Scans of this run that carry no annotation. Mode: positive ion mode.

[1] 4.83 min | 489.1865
{136.077, 7}
{148.077, 7}
{163.039, 8}
{172.040, 23}
{190.050, 27}
{204.065, 30}
{218.081, 100}
{219.085, 13}
{295.060, 8}
{353.149, 7}

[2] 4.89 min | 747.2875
{204.066, 31}
{252.087, 34}
{285.122, 47}
{303.133, 26}
{411.118, 34}
{488.184, 43}
{592.191, 100}
{593.193, 39}
{624.220, 40}
{697.249, 34}

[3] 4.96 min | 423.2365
{81.070, 14}
{137.131, 10}
{203.053, 5}
{243.048, 12}
{245.063, 14}
{287.037, 55}
{289.053, 100}
{290.057, 7}
{381.184, 5}
{423.236, 17}

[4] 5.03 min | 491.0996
{117.034, 7}
{135.044, 13}
{145.028, 10}
{163.039, 100}
{164.041, 10}
{218.998, 18}
{237.006, 35}
{255.018, 37}
{371.044, 8}
{389.056, 10}

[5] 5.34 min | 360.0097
{164.047, 10}
{165.056, 10}
{300.063, 98}
{301.068, 18}
{317.060, 9}
{328.058, 100}
{329.063, 20}
{331.043, 14}
{346.068, 92}
{347.073, 11}

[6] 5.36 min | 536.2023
{279.077, 14}
{280.086, 10}
{281.091, 10}
{307.071, 9}
{309.085, 6}
{325.083, 9}
{339.096, 13}
{383.121, 5}
{413.134, 100}
{414.139, 31}

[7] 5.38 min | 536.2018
{279.077, 15}
{280.083, 12}
{281.092, 13}
{307.070, 8}
{309.085, 7}
{325.081, 8}
{339.097, 9}
{381.110, 6}
{413.134, 100}
{414.138, 29}

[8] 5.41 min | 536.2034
{163.039, 6}
{279.076, 14}
{280.082, 7}
{281.094, 13}
{307.071, 7}
{309.091, 5}
{325.079, 6}
{339.099, 12}
{413.134, 100}
{414.139, 28}

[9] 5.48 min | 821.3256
{361.139, 17}
{382.118, 14}
{383.124, 73}
{384.126, 10}
{414.143, 43}
{415.149, 37}
{460.149, 15}
{634.203, 11}
{666.230, 100}
{667.233, 49}

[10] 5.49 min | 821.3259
{163.040, 15}
{382.117, 12}
{383.126, 66}
{414.143, 34}
{415.149, 41}
{416.155, 11}
{460.150, 12}
{666.229, 100}
{667.233, 43}
{668.232, 12}

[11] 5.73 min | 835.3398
{361.138, 11}
{382.118, 16}
{383.124, 64}
{384.127, 16}
{414.143, 51}
{415.150, 42}
{416.154, 11}
{460.151, 13}
{666.229, 100}
{667.232, 47}

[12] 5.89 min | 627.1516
{163.038, 43}
{164.045, 9}
{285.074, 6}
{295.059, 9}
{313.074, 14}
{447.110, 11}
{542.012, 14}
{623.034, 12}
{624.033, 100}
{625.037, 16}

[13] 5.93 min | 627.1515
{161.061, 11}
{163.039, 100}
{164.043, 10}
{267.067, 12}
{268.073, 19}
{295.060, 38}
{429.098, 14}
{447.108, 34}
{448.111, 9}
{624.035, 26}

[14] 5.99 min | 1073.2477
{137.024, 5}
{163.038, 100}
{164.042, 14}
{285.077, 22}
{295.060, 14}
{313.070, 11}
{447.110, 47}
{448.117, 11}
{893.215, 10}
{894.201, 5}

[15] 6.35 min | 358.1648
{131.001, 31}
{149.011, 38}
{156.037, 100}
{158.996, 18}
{167.023, 23}
{177.007, 22}
{191.025, 18}
{293.056, 18}
{311.063, 22}
{335.189, 20}

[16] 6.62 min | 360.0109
{197.009, 11}
{298.085, 6}
{301.071, 5}
{311.055, 34}
{312.058, 8}
{313.072, 4}
{326.081, 7}
{329.067, 100}
{330.070, 20}
{344.090, 14}

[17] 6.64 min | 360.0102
{163.038, 10}
{197.010, 7}
{298.087, 5}
{311.055, 29}
{312.054, 7}
{326.078, 7}
{329.066, 100}
{330.070, 31}
{344.091, 5}

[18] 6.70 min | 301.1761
{167.035, 2}
{256.074, 32}
{257.078, 6}
{284.067, 30}
{285.071, 5}
{299.092, 100}

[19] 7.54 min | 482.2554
{95.084, 14}
{109.102, 11}
{148.999, 89}
{167.007, 10}
{183.042, 8}
{263.232, 6}
{337.274, 100}
{338.275, 14}
{473.192, 8}
{479.382, 8}

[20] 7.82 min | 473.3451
{268.303, 13}
{473.346, 100}

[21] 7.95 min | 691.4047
{186.066, 3}
{348.131, 12}
{413.175, 6}
{519.295, 21}
{520.301, 4}
{691.402, 100}

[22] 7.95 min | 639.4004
{268.301, 7}
{563.350, 15}
{581.355, 23}
{582.349, 5}
{621.397, 12}
{622.390, 5}
{639.401, 100}

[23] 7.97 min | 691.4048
{229.146, 3}
{317.117, 2}
{331.130, 3}
{335.256, 3}
{348.133, 15}
{349.133, 4}
{413.181, 7}
{519.291, 14}
{520.307, 3}
{691.403, 100}

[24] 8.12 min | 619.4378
{393.971, 13}
{413.977, 8}
{415.974, 9}
{455.987, 9}
{475.993, 11}
{477.990, 21}
{540.007, 59}
{541.010, 5}
{558.019, 18}
{619.440, 100}

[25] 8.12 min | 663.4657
{622.034, 4}
{663.467, 100}

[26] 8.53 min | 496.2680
{89.058, 38}
{133.085, 100}
{283.180, 44}
{333.173, 52}
{335.193, 33}
{494.568, 44}

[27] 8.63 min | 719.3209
{186.065, 3}
{229.088, 2}
{317.117, 7}
{331.135, 5}
{333.112, 3}
{348.135, 46}
{349.138, 10}
{350.143, 2}
{393.170, 2}
{719.320, 100}

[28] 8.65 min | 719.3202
{148.998, 3}
{186.063, 6}
{317.117, 6}
{318.119, 5}
{331.132, 11}
{348.133, 46}
{349.140, 15}
{575.504, 3}
{599.505, 4}
{719.319, 100}

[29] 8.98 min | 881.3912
{286.992, 6}
{299.126, 2}
{305.978, 2}
{317.116, 2}
{331.136, 2}
{348.135, 20}
{349.139, 6}
{393.171, 3}
{879.497, 10}
{881.390, 100}

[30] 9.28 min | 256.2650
{70.064, 9}
{83.084, 7}
{84.081, 17}
{238.256, 16}
{239.256, 5}
{256.264, 100}

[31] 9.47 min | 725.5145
{95.087, 7}
{137.134, 4}
{148.996, 7}
{183.042, 11}
{263.239, 13}
{337.275, 10}
{599.507, 100}
{600.508, 41}
{601.510, 8}
{603.538, 10}

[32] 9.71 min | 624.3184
{460.227, 1}
{461.235, 2}
{533.258, 1}
{561.288, 22}
{562.291, 9}
{563.294, 2}
{593.279, 3}
{621.310, 100}
{622.030, 15}
{622.313, 51}

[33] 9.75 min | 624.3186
{461.236, 2}
{477.992, 3}
{540.009, 7}
{558.019, 3}
{561.289, 24}
{562.292, 10}
{593.280, 4}
{621.310, 100}
{622.031, 79}
{622.314, 48}

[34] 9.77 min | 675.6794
{111.117, 4}
{114.092, 4}
{135.116, 4}
{142.123, 4}
{303.306, 13}
{304.308, 4}
{321.317, 25}
{322.321, 6}
{338.344, 100}
{339.347, 24}

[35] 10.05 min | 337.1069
{88.077, 100}
{95.088, 25}
{337.105, 63}

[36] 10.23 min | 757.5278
{184.075, 100}
{185.077, 5}
{261.224, 8}
{280.263, 6}
{335.262, 10}
{573.490, 14}
{574.495, 6}
{575.506, 8}
{580.531, 15}
{598.541, 8}

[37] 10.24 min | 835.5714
{259.208, 7}
{261.222, 24}
{333.245, 5}
{335.259, 100}
{336.264, 20}
{337.272, 12}
{595.473, 15}
{596.475, 5}
{613.484, 16}
{614.485, 4}

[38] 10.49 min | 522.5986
{270.314, 3}
{522.599, 100}

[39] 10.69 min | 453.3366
{187.038, 100}
{188.041, 10}
{189.055, 1}
{205.048, 6}
{206.053, 2}
{453.337, 15}

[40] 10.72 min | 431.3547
{137.060, 17}
{149.096, 18}
{151.077, 53}
{165.055, 28}
{165.092, 100}
{167.071, 100}
{177.092, 22}
{193.089, 22}
{205.123, 18}
{431.355, 15}

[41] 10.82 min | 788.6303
{249.187, 20}
{277.181, 96}
{278.184, 25}
{599.509, 21}
{600.510, 19}
{603.536, 26}
{608.563, 38}
{613.447, 100}
{614.451, 45}
{659.492, 20}

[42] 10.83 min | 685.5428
{179.143, 6}
{303.270, 11}
{331.265, 100}
{332.269, 26}
{333.277, 9}
{337.275, 17}
{338.279, 4}
{405.301, 12}
{423.310, 4}
{685.543, 55}

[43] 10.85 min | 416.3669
{123.080, 3}
{150.068, 20}
{151.076, 100}
{152.081, 16}
{164.084, 2}
{177.091, 7}
{191.108, 21}
{192.112, 4}
{205.123, 3}
{416.367, 28}

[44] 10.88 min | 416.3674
{122.073, 2}
{123.081, 3}
{150.068, 17}
{151.076, 100}
{152.081, 14}
{164.085, 3}
{177.092, 6}
{191.108, 18}
{205.124, 2}
{416.368, 24}

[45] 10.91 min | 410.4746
{109.066, 3}
{151.075, 11}
{177.092, 3}
{242.284, 2}
{369.396, 2}
{408.425, 3}
{410.474, 100}

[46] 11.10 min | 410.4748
{85.103, 2}
{95.088, 3}
{121.102, 2}
{135.116, 4}
{161.099, 3}
{163.111, 2}
{175.116, 2}
{275.276, 4}
{408.420, 2}
{410.475, 100}

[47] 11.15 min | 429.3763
{149.097, 9}
{163.113, 11}
{164.085, 14}
{165.092, 100}
{166.096, 11}
{177.092, 14}
{191.108, 11}
{205.124, 15}
{219.140, 7}
{429.375, 12}

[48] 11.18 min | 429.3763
{149.096, 10}
{163.113, 7}
{164.085, 11}
{165.092, 100}
{166.096, 7}
{177.093, 15}
{191.108, 13}
{205.124, 14}
{219.140, 6}
{429.377, 10}

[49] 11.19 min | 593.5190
{109.102, 11}
{239.238, 8}
{245.229, 6}
{263.241, 12}
{313.277, 100}
{314.281, 22}
{337.277, 73}
{338.279, 15}
{575.509, 21}
{576.513, 10}

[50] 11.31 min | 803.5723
{335.259, 1}
{341.309, 1}
{519.298, 10}
{520.299, 2}
{521.304, 1}
{525.344, 4}
{526.348, 1}
{787.491, 1}
{800.490, 1}
{803.571, 100}

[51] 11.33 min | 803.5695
{335.266, 2}
{519.298, 12}
{520.297, 5}
{525.340, 7}
{661.491, 5}
{681.474, 2}
{787.493, 5}
{800.502, 5}
{801.511, 2}
{803.569, 100}

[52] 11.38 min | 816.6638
{262.256, 20}
{263.240, 9}
{280.266, 40}
{298.277, 24}
{618.588, 18}
{619.592, 11}
{636.599, 100}
{637.602, 39}
{654.608, 49}
{655.612, 24}

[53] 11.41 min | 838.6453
{280.274, 1}
{390.181, 1}
{391.191, 1}
{498.317, 2}
{541.244, 1}
{558.244, 1}
{559.265, 3}
{613.483, 2}
{614.486, 1}
{838.646, 100}

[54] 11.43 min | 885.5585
{533.258, 46}
{534.261, 14}
{592.272, 33}
{593.280, 100}
{594.282, 40}
{595.286, 5}
{867.548, 65}
{868.551, 43}
{869.557, 13}
{885.559, 93}

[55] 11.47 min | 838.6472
{353.269, 2}
{390.189, 3}
{541.250, 3}
{559.261, 7}
{560.258, 2}
{579.279, 2}
{613.483, 20}
{614.483, 6}
{615.493, 4}
{838.645, 100}

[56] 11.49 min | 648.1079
{117.963, 3}
{337.110, 12}
{369.356, 3}
{467.820, 3}
{505.338, 3}
{648.111, 100}

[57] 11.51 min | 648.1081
{313.205, 2}
{337.110, 9}
{438.291, 3}
{447.296, 2}
{452.795, 2}
{523.433, 3}
{563.384, 2}
{632.095, 2}
{632.428, 3}
{648.108, 100}

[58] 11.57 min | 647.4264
{337.106, 27}
{632.087, 16}
{632.430, 13}
{647.429, 100}

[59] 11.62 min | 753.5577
{148.998, 12}
{167.011, 3}
{313.278, 4}
{497.312, 17}
{498.316, 6}
{603.541, 3}
{625.524, 12}
{626.526, 5}
{751.530, 15}
{753.556, 100}

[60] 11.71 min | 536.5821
{115.964, 3}
{282.280, 7}
{283.285, 2}
{284.299, 5}
{336.804, 4}
{363.793, 2}
{381.801, 4}
{408.785, 2}
{426.799, 4}
{536.581, 100}

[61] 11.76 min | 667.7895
{423.272, 3}
{651.440, 5}
{651.752, 5}
{667.791, 100}

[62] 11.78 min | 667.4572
{495.272, 4}
{496.275, 4}
{505.349, 4}
{525.361, 3}
{608.401, 3}
{651.436, 5}
{652.107, 3}
{667.456, 100}

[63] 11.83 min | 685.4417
{685.441, 100}

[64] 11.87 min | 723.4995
{148.998, 12}
{495.271, 15}
{551.335, 21}
{552.339, 6}
{597.490, 7}
{607.395, 20}
{663.459, 15}
{685.442, 100}
{686.445, 30}
{723.495, 8}

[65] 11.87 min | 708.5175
{439.209, 12}
{495.271, 56}
{496.275, 16}
{551.332, 97}
{552.335, 37}
{607.395, 100}
{608.399, 36}
{663.456, 78}
{664.466, 42}
{665.471, 9}

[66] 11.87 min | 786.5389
{123.091, 13}
{124.088, 100}
{125.083, 63}
{126.087, 7}
{495.270, 10}
{551.336, 13}
{607.396, 11}
{608.405, 6}
{663.457, 14}
{664.462, 7}

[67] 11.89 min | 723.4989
{148.999, 49}
{495.269, 11}
{551.330, 13}
{575.507, 14}
{597.490, 26}
{598.496, 13}
{607.395, 15}
{685.441, 100}
{686.446, 30}
{723.499, 33}

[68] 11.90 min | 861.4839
{270.987, 1}
{582.252, 2}
{583.260, 10}
{584.260, 2}
{605.242, 7}
{606.243, 3}
{637.487, 3}
{638.491, 1}
{861.482, 100}

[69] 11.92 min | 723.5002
{148.999, 100}
{467.255, 9}
{575.509, 24}
{576.513, 12}
{597.490, 56}
{598.493, 32}
{599.502, 14}
{685.440, 44}
{686.443, 15}
{723.499, 77}

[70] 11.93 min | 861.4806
{583.256, 6}
{584.263, 2}
{605.239, 7}
{606.237, 3}
{607.241, 1}
{637.480, 2}
{638.503, 1}
{639.512, 1}
{859.450, 1}
{861.484, 100}

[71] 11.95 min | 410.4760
{242.289, 2}
{410.476, 100}

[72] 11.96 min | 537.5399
{254.250, 2}
{281.298, 16}
{282.282, 100}
{283.286, 23}
{284.286, 2}
{299.309, 26}
{300.311, 5}
{426.801, 2}
{535.322, 5}
{537.541, 4}

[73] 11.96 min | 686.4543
{481.300, 4}
{533.339, 4}
{670.778, 8}
{671.129, 6}
{683.382, 3}
{684.542, 4}
{686.452, 100}

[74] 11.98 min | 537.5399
{281.297, 18}
{282.281, 100}
{283.286, 21}
{284.290, 2}
{299.308, 26}
{300.312, 5}
{310.311, 1}
{381.805, 2}
{535.330, 4}
{537.540, 5}

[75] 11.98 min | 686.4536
{452.280, 3}
{615.490, 3}
{670.786, 4}
{671.131, 8}
{671.796, 4}
{683.386, 4}
{686.453, 100}

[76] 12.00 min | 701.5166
{148.997, 17}
{239.237, 8}
{313.276, 11}
{573.490, 11}
{575.510, 100}
{576.512, 42}
{577.523, 12}
{698.450, 26}
{698.959, 21}
{699.469, 16}

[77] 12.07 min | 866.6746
{592.279, 1}
{639.507, 1}
{862.481, 1}
{863.437, 1}
{863.489, 6}
{864.505, 3}
{866.675, 100}

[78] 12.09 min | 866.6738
{593.274, 1}
{862.478, 1}
{863.496, 4}
{864.485, 1}
{866.674, 100}

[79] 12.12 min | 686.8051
{409.266, 5}
{615.498, 14}
{616.498, 13}
{686.802, 100}

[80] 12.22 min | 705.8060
{575.507, 8}
{576.512, 23}
{577.514, 13}
{641.522, 6}
{690.133, 12}
{690.476, 8}
{690.802, 6}
{705.803, 100}

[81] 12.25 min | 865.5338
{533.259, 27}
{534.266, 11}
{592.273, 24}
{593.280, 74}
{594.283, 23}
{595.285, 7}
{861.483, 6}
{862.484, 12}
{863.487, 6}
{865.533, 100}

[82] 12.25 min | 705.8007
{95.086, 4}
{576.509, 17}
{577.520, 13}
{578.515, 4}
{607.407, 4}
{690.467, 7}
{690.798, 5}
{705.806, 100}

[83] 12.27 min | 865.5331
{533.259, 32}
{534.262, 13}
{592.272, 33}
{593.280, 83}
{594.284, 28}
{595.284, 5}
{861.484, 4}
{862.489, 7}
{863.491, 3}
{865.532, 100}

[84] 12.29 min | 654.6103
{262.255, 61}
{263.237, 17}
{280.265, 71}
{298.276, 42}
{356.355, 13}
{618.591, 23}
{619.594, 13}
{636.596, 100}
{637.602, 44}
{654.607, 15}

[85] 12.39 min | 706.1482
{575.499, 4}
{576.510, 21}
{577.528, 7}
{706.147, 100}

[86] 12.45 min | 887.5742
{575.276, 1}
{593.277, 1}
{597.487, 1}
{611.276, 1}
{723.490, 1}
{827.554, 2}
{869.564, 1}
{885.481, 2}
{885.560, 1}
{887.574, 100}

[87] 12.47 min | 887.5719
{515.243, 1}
{575.268, 2}
{597.487, 1}
{723.494, 1}
{724.506, 1}
{827.570, 2}
{828.548, 1}
{855.551, 1}
{885.476, 1}
{887.573, 100}

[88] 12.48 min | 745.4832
{148.999, 10}
{170.981, 7}
{301.215, 7}
{325.210, 5}
{443.258, 7}
{465.237, 5}
{467.259, 8}
{489.231, 5}
{623.509, 4}
{745.478, 100}

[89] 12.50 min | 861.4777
{583.254, 5}
{592.271, 3}
{593.277, 11}
{594.285, 3}
{605.246, 7}
{606.241, 3}
{678.647, 2}
{696.642, 2}
{859.479, 2}
{861.482, 100}

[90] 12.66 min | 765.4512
{170.982, 3}
{189.090, 6}
{323.199, 8}
{431.195, 3}
{465.244, 6}
{487.222, 12}
{488.224, 4}
{595.474, 2}
{763.420, 3}
{765.447, 100}

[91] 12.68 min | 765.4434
{170.982, 7}
{189.092, 19}
{190.097, 5}
{323.192, 14}
{324.195, 3}
{465.240, 10}
{466.242, 3}
{487.225, 15}
{595.477, 5}
{765.446, 100}

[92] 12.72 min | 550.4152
{123.116, 87}
{151.113, 86}
{157.102, 21}
{217.159, 100}
{218.164, 23}
{257.192, 26}
{281.191, 27}
{283.209, 41}
{458.354, 33}
{459.359, 21}

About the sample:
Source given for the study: food metagenome
Instrument: maXis
Run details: method: C18 reverse phase, positive ESI, maXis Impact HD; material: food; extract: ethanol-water
Study: GFOP - Food - Plate1-26;28
Tags: Food, Global FoodOmics, GFOP, Beverage
